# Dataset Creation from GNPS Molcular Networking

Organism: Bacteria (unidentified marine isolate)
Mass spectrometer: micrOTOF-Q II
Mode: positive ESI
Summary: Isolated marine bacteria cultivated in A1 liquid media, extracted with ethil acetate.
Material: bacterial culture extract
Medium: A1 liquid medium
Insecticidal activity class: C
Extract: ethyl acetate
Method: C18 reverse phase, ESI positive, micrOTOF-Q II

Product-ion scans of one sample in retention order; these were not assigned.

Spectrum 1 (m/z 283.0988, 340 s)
- medium [5-25%]: 97.060	103.049	107.054	113.014	116.037	168.098	266.130
- strong [25-100%]: 123.080	130.063	281.049

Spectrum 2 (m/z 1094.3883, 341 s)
- medium [5-25%]: 573.177	574.163	577.153	834.273	835.265	852.273	853.284
- strong [25-100%]: 333.053	575.161	576.159

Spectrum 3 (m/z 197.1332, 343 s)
- medium [5-25%]: 108.060	109.078	112.026	115.051	125.110	135.093
- strong [25-100%]: 98.051	100.076	124.112	141.133

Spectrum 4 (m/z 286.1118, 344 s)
- weak [0-5%]: 113.033	133.932	255.097
- medium [5-25%]: 103.051	107.050	131.064	159.062	269.090
- strong [25-100%]: 130.064	158.061

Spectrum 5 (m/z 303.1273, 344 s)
- medium [5-25%]: 144.074	287.080
- strong [25-100%]: 130.063	261.122	284.121	285.126	286.125	288.103	301.123	303.128

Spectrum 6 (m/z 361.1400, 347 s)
- weak [0-5%]: 109.024	154.071	295.179	308.361	343.167
- medium [5-25%]: 130.063	181.091	344.143	359.186
- strong [25-100%]: 361.141

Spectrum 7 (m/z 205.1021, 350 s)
- weak [0-5%]: 102.047
- medium [5-25%]: 104.056	105.065	114.045	117.056	121.078	132.081
- strong [25-100%]: 91.051	103.052	120.080

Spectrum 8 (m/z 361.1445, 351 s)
- strong [25-100%]: 109.070	123.089	130.065	159.067	181.070	258.092	315.111	319.118	343.144	359.130

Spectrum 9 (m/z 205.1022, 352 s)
- medium [5-25%]: 91.054	104.053	114.040	117.055	121.082	130.070	131.045	132.078
- strong [25-100%]: 103.052	120.077

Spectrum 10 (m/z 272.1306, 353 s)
- medium [5-25%]: 115.050	116.056	117.053	128.046	130.065	142.066	144.076	270.109
- strong [25-100%]: 143.074	272.127

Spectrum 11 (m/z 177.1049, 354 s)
- weak [0-5%]: 121.069	158.081
- medium [5-25%]: 102.049	105.065	106.071	120.053	128.051	131.068
- strong [25-100%]: 103.051	130.065

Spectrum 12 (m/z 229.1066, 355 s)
- medium [5-25%]: 107.052	121.073	128.059	137.103	155.071	181.083	182.084
- strong [25-100%]: 115.052	130.066	154.068

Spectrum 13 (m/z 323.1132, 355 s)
- medium [5-25%]: 96.029	258.120	275.151	278.129	307.106
- strong [25-100%]: 130.063	277.114	304.096	321.131	323.115

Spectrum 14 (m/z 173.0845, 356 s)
- weak [0-5%]: 136.820
- strong [25-100%]: 99.001	101.026	112.021	113.031	114.052	130.063

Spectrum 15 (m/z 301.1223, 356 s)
- weak [0-5%]: 283.104	299.115
- medium [5-25%]: 103.048	115.055	131.062	144.076	285.119
- strong [25-100%]: 130.063	284.103	301.122

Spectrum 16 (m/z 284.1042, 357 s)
- strong [25-100%]: 106.066	130.065	168.069	169.074	181.196	255.105	266.151	267.087	268.081	282.092

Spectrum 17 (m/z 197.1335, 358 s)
- medium [5-25%]: 99.063	100.073	108.080	109.081	141.136	154.074	169.135	197.134
- strong [25-100%]: 98.055	124.109

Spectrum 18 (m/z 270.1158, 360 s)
- weak [0-5%]: 115.053	116.054	268.092
- medium [5-25%]: 103.050	131.065	143.074	158.058
- strong [25-100%]: 130.065

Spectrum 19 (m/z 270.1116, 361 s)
- weak [0-5%]: 154.060	159.060	268.103
- medium [5-25%]: 103.052	131.070	143.075	158.059
- strong [25-100%]: 130.065

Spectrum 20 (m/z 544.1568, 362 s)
- strong [25-100%]: 284.094	302.133	316.098	317.108	331.064	342.103	381.080	454.130	455.145	542.195

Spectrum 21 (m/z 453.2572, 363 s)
- medium [5-25%]: 124.092	320.169	338.127
- strong [25-100%]: 111.096	113.072	114.090	298.086	436.208	437.163	451.171

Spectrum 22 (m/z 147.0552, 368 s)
- medium [5-25%]: 104.059	109.057	112.015	119.142	121.047
- strong [25-100%]: 114.007	120.036	130.036

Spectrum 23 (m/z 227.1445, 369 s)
- strong [25-100%]: 98.047	107.077	113.059	114.062	115.056	125.069	130.058	147.088	155.061	211.094

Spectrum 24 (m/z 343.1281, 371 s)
- weak [0-5%]: 133.087	181.068	273.106	283.099	283.185	324.146	326.125	341.166
- medium [5-25%]: 327.198
- strong [25-100%]: 343.128

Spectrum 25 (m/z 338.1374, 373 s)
- weak [0-5%]: 103.045	158.055	261.095	319.286	320.153	322.146
- medium [5-25%]: 319.134	336.150
- strong [25-100%]: 130.065	338.142

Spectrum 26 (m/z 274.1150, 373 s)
- medium [5-25%]: 103.055	115.055	117.058	128.048	131.068	143.073	255.111	256.136	272.129
- strong [25-100%]: 130.064

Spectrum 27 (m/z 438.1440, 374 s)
- medium [5-25%]: 261.113	293.093	305.115	320.111	322.134	332.122	334.128	362.139	374.149
- strong [25-100%]: 438.146

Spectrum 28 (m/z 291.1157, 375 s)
- medium [5-25%]: 107.050	115.052	117.063	146.099	272.116	274.116
- strong [25-100%]: 130.064	143.071	144.076	291.115

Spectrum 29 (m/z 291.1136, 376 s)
- medium [5-25%]: 104.051	115.053	117.054	144.079	271.082	289.117
- strong [25-100%]: 130.065	143.074	272.110	291.116

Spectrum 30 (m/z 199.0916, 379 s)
- medium [5-25%]: 145.066	146.060
- strong [25-100%]: 126.045	127.052	128.049	129.046	153.055	154.064	155.062	181.078

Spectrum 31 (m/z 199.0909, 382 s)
- medium [5-25%]: 145.065	146.060
- strong [25-100%]: 126.045	127.052	128.048	129.047	153.059	154.066	155.062	181.078

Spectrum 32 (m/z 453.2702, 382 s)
- medium [5-25%]: 96.042	111.092	125.071	126.123	228.140
- strong [25-100%]: 114.082	124.110	136.110	153.138	227.144

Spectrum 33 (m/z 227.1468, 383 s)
- medium [5-25%]: 86.053	98.046	125.069	181.131
- strong [25-100%]: 94.061	96.043	114.073	124.110	136.108	153.134

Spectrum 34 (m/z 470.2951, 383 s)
- weak [0-5%]: 111.090	126.130	468.209
- medium [5-25%]: 114.075	124.040	124.107	131.066	153.143	227.141
- strong [25-100%]: 130.065

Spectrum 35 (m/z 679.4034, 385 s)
- medium [5-25%]: 118.052	322.086	451.077	453.421	454.167	455.195	456.144
- strong [25-100%]: 452.061	453.138	453.270

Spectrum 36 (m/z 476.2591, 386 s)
- medium [5-25%]: 113.022	120.078	181.068	288.126	331.121	433.109	474.174
- strong [25-100%]: 130.050	249.116	290.141

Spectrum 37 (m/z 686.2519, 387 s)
- medium [5-25%]: 322.071	459.093	460.119	461.116	463.135	478.109	479.127
- strong [25-100%]: 477.115	506.179	507.183

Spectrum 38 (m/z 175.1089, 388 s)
- medium [5-25%]: 102.044	112.019	114.028	133.076	145.075	158.092	169.084
- strong [25-100%]: 99.009	103.054	130.065

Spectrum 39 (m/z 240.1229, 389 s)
- medium [5-25%]: 114.087	117.049	127.055	153.059	156.066
- strong [25-100%]: 115.052	128.051	154.064	155.064	181.073

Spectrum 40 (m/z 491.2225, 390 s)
- strong [25-100%]: 91.047	262.091	263.130	264.121	265.098	266.087	292.052	361.167	473.171	489.202

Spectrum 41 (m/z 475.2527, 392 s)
- strong [25-100%]: 91.048	113.021	249.112	282.081	284.102	286.113	301.079	302.108	389.174	473.203

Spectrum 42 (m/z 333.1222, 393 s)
- medium [5-25%]: 122.089	291.107	313.123	314.114	315.123	316.091
- strong [25-100%]: 130.062	158.056	331.142	333.125

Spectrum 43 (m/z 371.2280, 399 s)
- strong [25-100%]: 127.037	169.074	253.993	301.030	309.108	326.139	329.023	353.176	354.127	369.148

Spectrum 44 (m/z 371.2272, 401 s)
- strong [25-100%]: 130.067	286.101	326.130	329.025	341.108	351.121	352.137	354.102	355.199	369.155

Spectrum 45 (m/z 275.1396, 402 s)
- strong [25-100%]: 91.051	95.065	105.051	108.039	119.086	120.083	130.069	132.074	255.103	273.115

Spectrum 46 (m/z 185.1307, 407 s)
- strong [25-100%]: 91.051	98.052	100.016	110.057	112.105	113.035	113.108	114.091	123.009	140.104

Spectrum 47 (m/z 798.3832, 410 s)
- weak [0-5%]: 263.130	283.103	523.247
- medium [5-25%]: 120.080	521.240	522.241
- strong [25-100%]: 261.122	262.126

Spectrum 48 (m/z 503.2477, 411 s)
- medium [5-25%]: 97.023	124.073	132.095	262.130	373.129	484.176	485.164	501.201
- strong [25-100%]: 120.076	261.123

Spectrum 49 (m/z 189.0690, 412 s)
- medium [5-25%]: 103.053	105.044	114.047	115.041	120.052	134.055	172.037
- strong [25-100%]: 89.034	116.048	117.049

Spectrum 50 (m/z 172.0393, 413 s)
- weak [0-5%]: 98.857
- medium [5-25%]: 113.033	114.089	117.052	127.838	145.078
- strong [25-100%]: 112.021	116.055

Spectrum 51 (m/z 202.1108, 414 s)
- medium [5-25%]: 103.053	112.075	114.087	142.063
- strong [25-100%]: 98.092	115.055	116.053	117.059	130.066	143.073

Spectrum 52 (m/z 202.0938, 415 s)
- medium [5-25%]: 98.094	103.049	112.070	116.056	131.067	142.066
- strong [25-100%]: 115.053	117.058	130.064	143.072

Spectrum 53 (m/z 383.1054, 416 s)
- medium [5-25%]: 115.049	128.052	130.059	271.149	275.116	280.084	312.109
- strong [25-100%]: 311.117	363.132	381.144

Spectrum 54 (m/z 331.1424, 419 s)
- weak [0-5%]: 105.059	124.074	146.060	270.127	296.144
- medium [5-25%]: 130.062	158.057	315.104	329.111
- strong [25-100%]: 331.139

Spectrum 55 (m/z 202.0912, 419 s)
- medium [5-25%]: 112.072	115.054	116.051	117.056	130.064	137.045	143.071	148.061
- strong [25-100%]: 119.034	136.061

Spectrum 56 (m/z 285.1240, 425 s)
- medium [5-25%]: 94.059	105.070	126.088	129.989	141.059
- strong [25-100%]: 115.049	130.075	150.058	267.119	268.121

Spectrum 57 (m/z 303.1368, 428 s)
- strong [25-100%]: 96.042	110.056	130.057	143.071	255.117	283.116	285.095	286.128	287.105	301.119

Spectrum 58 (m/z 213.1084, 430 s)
- weak [0-5%]: 113.039	141.057	167.067	195.092
- medium [5-25%]: 116.054	140.049
- strong [25-100%]: 115.054

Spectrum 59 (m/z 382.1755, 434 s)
- medium [5-25%]: 131.067	136.064	158.059	309.103	322.098	336.140	364.146
- strong [25-100%]: 130.063	380.142	382.173

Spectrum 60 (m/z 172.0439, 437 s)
- medium [5-25%]: 97.069	98.004	99.029	112.127
- strong [25-100%]: 103.051	110.001	112.027	113.030	117.057	126.037

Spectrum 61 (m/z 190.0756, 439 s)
- medium [5-25%]: 104.045	105.069	106.057	142.065	144.073
- strong [25-100%]: 89.036	115.054	116.054	117.057	143.068

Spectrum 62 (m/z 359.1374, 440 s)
- medium [5-25%]: 268.082
- strong [25-100%]: 91.048	130.065	143.074	315.039	333.049	340.139	342.149	343.116	357.150

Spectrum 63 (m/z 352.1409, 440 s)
- medium [5-25%]: 136.080	156.076	258.114	263.093	308.096	334.122
- strong [25-100%]: 111.057	130.063	350.145	352.136

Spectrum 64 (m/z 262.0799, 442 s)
- weak [0-5%]: 97.035	107.048	115.049
- medium [5-25%]: 91.048	98.041	104.058	114.053	121.082
- strong [25-100%]: 103.051	120.078

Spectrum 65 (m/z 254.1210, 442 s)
- medium [5-25%]: 102.044	104.050	115.052	116.050	128.052	130.060	142.066	144.076
- strong [25-100%]: 143.069	254.120

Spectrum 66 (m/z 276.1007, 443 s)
- weak [0-5%]: 112.033	262.086
- medium [5-25%]: 98.053	127.051	128.058	129.067	130.063	136.111	155.065
- strong [25-100%]: 276.104

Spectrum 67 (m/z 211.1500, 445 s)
- medium [5-25%]: 94.060	97.073	127.082	154.075	183.151	211.147
- strong [25-100%]: 98.055	114.090	115.052	138.129

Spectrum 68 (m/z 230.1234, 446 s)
- weak [0-5%]: 89.035	101.073
- medium [5-25%]: 92.055	106.068	115.051	117.054	126.032	130.076	144.085
- strong [25-100%]: 91.049

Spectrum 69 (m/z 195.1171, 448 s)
- medium [5-25%]: 94.061	95.055	108.068	135.090	150.110
- strong [25-100%]: 107.060	121.074	122.082	123.090	149.106

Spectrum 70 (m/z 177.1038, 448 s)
- medium [5-25%]: 89.035	91.051	94.053	106.054	119.045	133.074
- strong [25-100%]: 103.049	104.049	130.067	132.040

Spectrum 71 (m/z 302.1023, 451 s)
- weak [0-5%]: 132.057
- medium [5-25%]: 104.043	118.061	131.064	283.122	285.116
- strong [25-100%]: 130.065	282.122	300.130	302.102

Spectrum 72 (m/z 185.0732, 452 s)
- medium [5-25%]: 89.038	97.055	103.044	114.028	116.050	140.051	162.043
- strong [25-100%]: 113.034	115.051	141.045

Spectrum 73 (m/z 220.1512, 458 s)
- medium [5-25%]: 95.045	98.056	109.062	120.068	125.073	129.062	136.092
- strong [25-100%]: 107.061	111.044	135.090

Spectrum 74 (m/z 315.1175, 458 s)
- medium [5-25%]: 97.059	140.041	167.064	265.095	270.118	284.110	297.141	315.122
- strong [25-100%]: 283.109	313.120

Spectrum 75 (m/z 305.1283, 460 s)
- weak [0-5%]: 100.071	129.050	136.062	143.068	159.072	305.126
- medium [5-25%]: 103.052	131.065
- strong [25-100%]: 130.063	158.059

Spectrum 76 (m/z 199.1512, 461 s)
- medium [5-25%]: 95.041	96.077	99.017	102.048	105.046	117.104	123.046	130.054
- strong [25-100%]: 98.096	126.123

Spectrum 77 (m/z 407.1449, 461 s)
- medium [5-25%]: 120.081	276.109	277.106	291.146	321.112	332.140	361.143	363.133	405.151
- strong [25-100%]: 275.106

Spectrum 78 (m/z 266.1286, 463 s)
- weak [0-5%]: 120.076	121.033	123.083	127.060	129.055	130.054
- medium [5-25%]: 98.059	154.065	155.064
- strong [25-100%]: 266.126

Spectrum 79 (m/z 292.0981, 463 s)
- weak [0-5%]: 106.059	107.045	116.049	158.059
- medium [5-25%]: 103.049	274.089
- strong [25-100%]: 130.064	131.068	290.137	292.098

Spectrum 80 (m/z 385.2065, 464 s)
- weak [0-5%]: 99.039	111.056	126.055	130.061	154.081	319.043	383.170
- medium [5-25%]: 110.060	297.161
- strong [25-100%]: 385.207

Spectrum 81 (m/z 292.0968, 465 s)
- weak [0-5%]: 104.054	120.078	121.031	158.059
- medium [5-25%]: 103.055	131.066	274.087
- strong [25-100%]: 130.064	290.138	292.097

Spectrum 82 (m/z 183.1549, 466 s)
- weak [0-5%]: 115.980
- medium [5-25%]: 107.053	108.060	110.064	116.061	121.099	135.093	140.043
- strong [25-100%]: 115.052

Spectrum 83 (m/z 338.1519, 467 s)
- medium [5-25%]: 107.061	260.114	292.137	295.128	318.126	319.148	321.132	336.123
- strong [25-100%]: 320.143	338.154

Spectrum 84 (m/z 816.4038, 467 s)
- medium [5-25%]: 435.138	436.146	478.210	491.190	508.195	509.206	517.240	609.149
- strong [25-100%]: 476.208	477.204

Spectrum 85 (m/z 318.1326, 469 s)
- medium [5-25%]: 102.045	129.056	273.127	299.088	301.099	316.129
- strong [25-100%]: 130.064	272.128	302.125	318.137

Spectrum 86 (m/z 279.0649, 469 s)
- medium [5-25%]: 92.056	154.064	154.106	180.035	262.083	263.112
- strong [25-100%]: 95.045	106.033	107.045	277.115

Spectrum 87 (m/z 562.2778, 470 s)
- medium [5-25%]: 303.108	304.113	333.127	334.116	356.060	460.169	477.172	560.216
- strong [25-100%]: 352.126	521.197

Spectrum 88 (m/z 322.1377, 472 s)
- weak [0-5%]: 144.071	292.127
- medium [5-25%]: 131.066	159.070	277.112	304.104
- strong [25-100%]: 130.064	158.062	320.130	322.135

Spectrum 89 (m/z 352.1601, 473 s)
- medium [5-25%]: 94.060	260.104	261.086	311.069	331.074
- strong [25-100%]: 136.062	308.099	329.078	350.170	352.157

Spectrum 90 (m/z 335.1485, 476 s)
- weak [0-5%]: 103.052	154.077	155.058	288.120	318.104
- medium [5-25%]: 130.064	131.065	158.063
- strong [25-100%]: 333.122	335.148

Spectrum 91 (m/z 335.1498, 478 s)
- weak [0-5%]: 110.056	146.060	181.072
- medium [5-25%]: 131.059	154.064	158.058	315.133
- strong [25-100%]: 130.061	333.125	335.148

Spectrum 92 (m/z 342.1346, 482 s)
- medium [5-25%]: 116.089	154.067	158.063	170.125	267.097	297.155	323.151	326.135	340.132
- strong [25-100%]: 342.136

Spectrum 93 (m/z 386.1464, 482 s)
- medium [5-25%]: 91.049	97.066	294.125	300.089	313.118	368.183	369.136
- strong [25-100%]: 282.121	312.134	384.154

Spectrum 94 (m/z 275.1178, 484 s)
- weak [0-5%]: 108.051	259.093
- medium [5-25%]: 115.062	116.058	130.068	142.067	144.071	273.170
- strong [25-100%]: 143.073	275.116

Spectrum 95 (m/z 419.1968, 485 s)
- medium [5-25%]: 143.073	257.092	276.141	294.125	302.102	332.112
- strong [25-100%]: 130.062	156.081	375.165	417.145

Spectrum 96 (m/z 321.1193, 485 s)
- strong [25-100%]: 107.048	120.040	130.063	131.067	144.080	148.032	262.096	275.124	303.110	319.138

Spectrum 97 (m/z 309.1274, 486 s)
- strong [25-100%]: 95.053	109.036	109.097	117.066	120.047	130.069	134.094	264.096	265.107	307.137

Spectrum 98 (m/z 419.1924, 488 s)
- medium [5-25%]: 96.043	289.137	355.122	362.141	373.172	375.178	401.127	417.141
- strong [25-100%]: 156.085	419.188

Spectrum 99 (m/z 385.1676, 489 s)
- medium [5-25%]: 130.062	137.045	169.080	271.111	284.120	294.119	312.144	369.209	383.136
- strong [25-100%]: 136.061

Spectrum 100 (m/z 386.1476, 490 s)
- medium [5-25%]: 91.047	119.031	122.073	130.062	168.064	253.101	277.084	369.185	384.191
- strong [25-100%]: 136.059
